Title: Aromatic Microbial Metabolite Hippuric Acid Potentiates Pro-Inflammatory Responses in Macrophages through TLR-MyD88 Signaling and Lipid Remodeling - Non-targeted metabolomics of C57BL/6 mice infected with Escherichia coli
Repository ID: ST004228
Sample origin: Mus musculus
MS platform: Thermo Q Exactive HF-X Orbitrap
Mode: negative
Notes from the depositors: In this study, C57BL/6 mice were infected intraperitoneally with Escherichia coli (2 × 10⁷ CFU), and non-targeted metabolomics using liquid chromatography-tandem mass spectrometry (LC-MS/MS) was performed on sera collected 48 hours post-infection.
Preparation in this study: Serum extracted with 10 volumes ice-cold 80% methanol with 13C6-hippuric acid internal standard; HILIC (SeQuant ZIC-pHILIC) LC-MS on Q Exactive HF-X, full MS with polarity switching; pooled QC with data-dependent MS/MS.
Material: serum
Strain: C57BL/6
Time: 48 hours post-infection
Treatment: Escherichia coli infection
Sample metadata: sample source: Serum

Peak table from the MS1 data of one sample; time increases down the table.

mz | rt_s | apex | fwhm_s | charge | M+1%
138.0197 | 811 | 2.6e6 | 12 | - | -
176.9608 | 811 | 1.1e6 | 99 | - | -
143.1077 | 812 | 1.6e6 | 8 | - | -
96.9697 | 812 | 1.3e6 | 31 | - | -
174.9621 | 812 | 5.1e5 | 12 | - | -
174.9386 | 813 | 2.2e5 | 50 | - | -
343.0319 | 813 | 2.1e5 | 15 | - | -
343.0445 | 813 | 2.1e5 | 11 | - | -
93.0346 | 814 | 3.3e6 | 18 | - | -
234.9236 | 814 | 2.1e6 | 20 | - | -
773.7390 | 814 | 2.9e5 | 14 | 2 | 78
145.0982 | 815 | 1.5e6 | 9 | 1 | 6
174.9638 | 815 | 1.8e5 | 31 | - | -
116.9285 | 816 | 1.7e6 | 10 | - | -
154.0623 | 816 | 2.7e5 | 77 | - | -
101.0608 | 818 | 1.2e6 | 17 | - | -
76.9701 | 818 | 2.9e5 | 23 | - | -
156.9503 | 820 | 1.6e5 | 21 | - | -
138.0197 | 821 | 2.4e6 | 12 | - | -
116.9285 | 821 | 1.6e6 | 6 | - | -
121.0295 | 821 | 1.4e6 | 33 | - | -
91.0221 | 822 | 2.0e6 | 7 | - | -
157.1234 | 824 | 1.8e6 | 25 | - | -
86.9747 | 825 | 2.3e6 | 11 | - | -
89.0244 | 825 | 6.4e5 | 113 | - | -
436.8842 | 825 | 1.7e5 | 142 | - | -
196.9387 | 827 | 1.6e6 | 36 | - | -
87.0452 | 827 | 7.9e5 | 7 | - | -
214.9369 | 829 | 1.7e6 | 29 | - | -
156.9498 | 830 | 1.7e5 | 23 | - | -
234.9237 | 832 | 1.9e6 | 10 | - | -
116.9285 | 832 | 1.6e6 | 12 | - | -
138.0197 | 833 | 2.4e6 | 5 | - | -
173.1046 | 833 | 1.4e6 | 5 | - | -
174.9755 | 834 | 2.1e5 | 43 | - | -
101.0608 | 836 | 1.0e6 | 6 | - | -
80.9652 | 836 | 2.6e5 | 10 | - | -
115.0764 | 837 | 1.3e6 | 16 | - | -
91.0221 | 840 | 1.9e6 | 25 | - | -
183.1127 | 840 | 1.1e6 | 7 | - | -
143.1077 | 841 | 1.7e6 | 12 | - | -
93.0346 | 842 | 3.2e6 | 17 | - | -
138.0197 | 842 | 2.5e6 | 3 | - | -
116.9286 | 842 | 1.8e6 | 8 | - | -
78.9591 | 842 | 1.4e6 | 6 | - | -
194.9059 | 842 | 1.1e6 | 15 | - | -
700.9981 | 842 | 1.9e5 | 16 | - | -
234.9237 | 844 | 2.0e6 | 15 | - | -
183.1127 | 844 | 1.3e6 | 11 | - | -
131.0826 | 844 | 6.0e5 | 14 | - | -
525.0332 | 844 | 2.7e5 | 12 | - | -
86.9747 | 846 | 2.1e6 | 11 | - | -
78.9591 | 846 | 1.5e6 | 25 | - | -
156.9439 | 846 | 4.1e5 | 5 | - | -
80.9652 | 846 | 2.0e5 | 14 | - | -
93.0346 | 847 | 3.2e6 | 3 | - | -
138.0197 | 848 | 2.4e6 | 5 | - | -
156.9503 | 848 | 1.7e5 | 20 | - | -
96.9697 | 849 | 1.3e6 | 14 | - | -
196.9388 | 850 | 1.5e6 | 9 | - | -
116.9285 | 853 | 1.6e6 | 9 | - | -
138.0197 | 854 | 2.5e6 | 6 | - | -
91.0221 | 854 | 1.9e6 | 5 | - | -
76.9701 | 854 | 3.1e5 | 96 | - | -
116.9286 | 855 | 1.5e6 | 7 | - | -
115.0764 | 855 | 1.2e6 | 11 | - | -
101.0608 | 855 | 1.1e6 | 11 | - | -
87.0451 | 857 | 8.2e5 | 18 | 1 | 5
143.1077 | 858 | 1.7e6 | 11 | - | -
214.9369 | 858 | 1.7e6 | 8 | - | -
80.9652 | 858 | 2.3e5 | 57 | - | -
86.9747 | 859 | 2.2e6 | 22 | - | -
96.9697 | 862 | 1.2e6 | 19 | - | -
174.9374 | 862 | 2.1e5 | 18 | - | -
94.9929 | 862 | 1.7e5 | 8 | - | -
174.9526 | 864 | 7.5e5 | 29 | - | -
174.9530 | 865 | 5.3e5 | 9 | - | -
140.9612 | 866 | 4.5e5 | 17 | - | -
116.9285 | 867 | 1.8e6 | 14 | - | -
194.9059 | 867 | 1.2e6 | 22 | - | -
101.0608 | 868 | 1.0e6 | 10 | - | -
93.0346 | 870 | 2.9e6 | 5 | - | -
96.9601 | 870 | 3.5e5 | 67 | - | -
157.1234 | 871 | 1.7e6 | 11 | - | -
121.0295 | 871 | 1.5e6 | 12 | - | -
138.0197 | 872 | 2.4e6 | 24 | - | -
116.9285 | 872 | 1.7e6 | 5 | - | -
196.9387 | 873 | 1.7e6 | 28 | - | -
143.1077 | 873 | 1.7e6 | 19 | - | -
174.9524 | 874 | 6.3e5 | 17 | - | -
94.9913 | 874 | 5.2e5 | 3 | - | -
101.0608 | 876 | 1.1e6 | 28 | - | -
174.9748 | 876 | 1.9e5 | 23 | - | -
78.9591 | 878 | 1.4e6 | 11 | - | -
96.9697 | 879 | 1.2e6 | 12 | - | -
196.9387 | 884 | 1.8e6 | 12 | - | -
174.9430 | 884 | 1.7e5 | 24 | - | -
78.9591 | 885 | 1.3e6 | 14 | - | -
143.1077 | 888 | 1.6e6 | 6 | - | -
96.9697 | 888 | 1.1e6 | 12 | - | -
94.9929 | 889 | 2.2e5 | 11 | - | -
93.0346 | 893 | 3.2e6 | 8 | - | -
116.9285 | 893 | 2.1e6 | 24 | - | -
194.9059 | 893 | 1.4e6 | 19 | - | -
157.1234 | 895 | 1.7e6 | 18 | - | -
143.1077 | 895 | 1.6e6 | 10 | - | -
174.9756 | 895 | 2.3e5 | 37 | - | -
78.9591 | 898 | 1.4e6 | 6 | - | -
156.9424 | 899 | 1.7e5 | 32 | - | -
96.9697 | 900 | 1.2e6 | 22 | - | -
174.9523 | 900 | 7.3e5 | 51 | - | -
350.9083 | 900 | 1.7e5 | 41 | - | -
214.9369 | 901 | 1.8e6 | 23 | - | -
93.0346 | 904 | 3.2e6 | 12 | - | -
392.8774 | 904 | 2.3e6 | 254 | - | -
234.9236 | 904 | 2.1e6 | 54 | - | -
91.0221 | 904 | 2.1e6 | 17 | - | -
101.0608 | 904 | 1.1e6 | 7 | - | -
252.9342 | 904 | 9.3e5 | 214 | - | -
87.0452 | 904 | 8.4e5 | 27 | - | -
272.9244 | 904 | 6.9e5 | 125 | - | -
572.8130 | 904 | 2.3e5 | 226 | - | -
138.0197 | 905 | 2.6e6 | 31 | - | -
86.9747 | 906 | 2.1e6 | 33 | - | -
74.9938 | 906 | 3.0e5 | 143 | - | -
115.0765 | 907 | 1.4e6 | 24 | - | -
121.0295 | 907 | 1.4e6 | 9 | - | -
350.9338 | 907 | 1.7e5 | 36 | - | -
116.9286 | 908 | 1.8e6 | 7 | - | -
101.0608 | 909 | 1.2e6 | 27 | - | -
86.9748 | 910 | 1.6e6 | 8 | - | -
93.0346 | 913 | 3.4e6 | 23 | - | -
138.0197 | 913 | 2.4e6 | 11 | - | -
214.9369 | 913 | 1.7e6 | 40 | - | -
121.0295 | 913 | 1.5e6 | 5 | - | -
78.9591 | 914 | 1.4e6 | 17 | - | -
90.9714 | 915 | 2.8e5 | 251 | - | -
256.8716 | 916 | 4.4e5 | 94 | - | -
116.9285 | 917 | 2.0e6 | 11 | - | -
157.1234 | 917 | 1.9e6 | 25 | - | -
78.9589 | 917 | 1.2e6 | 5 | - | -
550.8434 | 917 | 1.9e5 | 90 | - | -
91.0221 | 918 | 1.9e6 | 12 | - | -
121.0295 | 919 | 1.4e6 | 6 | - | -
91.0222 | 922 | 1.8e6 | 10 | - | -
143.1077 | 922 | 1.7e6 | 9 | - | -
334.8491 | 922 | 4.6e5 | 95 | - | -
78.9591 | 923 | 1.3e6 | 11 | - | -
166.0543 | 923 | 8.8e5 | 119 | - | -
276.8805 | 923 | 2.8e5 | 96 | - | -
178.8844 | 923 | 2.1e5 | 71 | - | -
116.9286 | 924 | 2.1e6 | 11 | - | -
121.0295 | 924 | 1.6e6 | 8 | - | -
275.8821 | 924 | 1.2e6 | 87 | - | -
176.9608 | 924 | 9.8e5 | 30 | - | -
138.0197 | 925 | 2.4e6 | 5 | - | -
87.0451 | 925 | 7.3e5 | 6 | - | -
330.9117 | 926 | 3.4e5 | 141 | - | -
434.8334 | 926 | 1.9e5 | 75 | - | -
143.1077 | 927 | 1.7e6 | 16 | - | -
96.9697 | 927 | 1.1e6 | 57 | - | -
312.9011 | 929 | 2.2e5 | 83 | - | -
212.9127 | 930 | 2.1e5 | 143 | - | -
121.0295 | 932 | 1.4e6 | 10 | - | -
87.0452 | 932 | 7.3e5 | 7 | - | -
134.9234 | 932 | 1.9e5 | 207 | - | -
138.0197 | 934 | 2.5e6 | 9 | - | -
80.9652 | 934 | 2.1e5 | 28 | - | -
86.9747 | 935 | 1.9e6 | 20 | - | -
374.8790 | 935 | 7.0e5 | 183 | - | -
234.9360 | 935 | 6.8e5 | 256 | - | -
170.9971 | 935 | 3.0e5 | 133 | - | -
87.0452 | 937 | 8.3e5 | 9 | 1 | 6
174.9525 | 938 | 5.7e5 | 18 | - | -
174.9378 | 938 | 2.0e5 | 16 | - | -
91.0221 | 939 | 1.9e6 | 8 | - | -
272.8878 | 939 | 4.8e5 | 90 | - | -
216.9254 | 939 | 4.6e5 | 177 | - | -
174.9752 | 939 | 1.9e5 | 19 | - | -
138.0197 | 940 | 2.4e6 | 7 | - | -
276.8861 | 941 | 1.9e5 | 94 | - | -
234.9237 | 942 | 2.0e6 | 39 | - | -
352.8595 | 942 | 3.7e5 | 85 | - | -
414.8593 | 942 | 2.9e5 | 99 | - | -
724.8338 | 942 | 2.4e5 | 9 | - | -
372.9028 | 943 | 2.3e6 | 207 | 1 | 3
548.8674 | 943 | 1.5e6 | 265 | - | -
171.1392 | 943 | 6.9e5 | 15 | - | -
394.8727 | 943 | 3.3e5 | 142 | 1 | 31
570.8367 | 943 | 2.1e5 | 150 | - | -
174.9759 | 943 | 1.8e5 | 7 | - | -
174.9526 | 944 | 5.9e5 | 16 | - | -
138.0196 | 946 | 2.3e6 | 7 | - | -
746.8156 | 946 | 1.9e5 | 8 | - | -
116.9285 | 947 | 2.6e6 | 6 | - | -
194.9059 | 947 | 2.1e6 | 40 | - | -
394.8848 | 947 | 1.8e6 | 8 | - | -
91.0221 | 947 | 1.8e6 | 10 | - | -
570.8494 | 947 | 8.1e5 | 9 | - | -
592.8316 | 947 | 7.0e5 | 7 | - | -
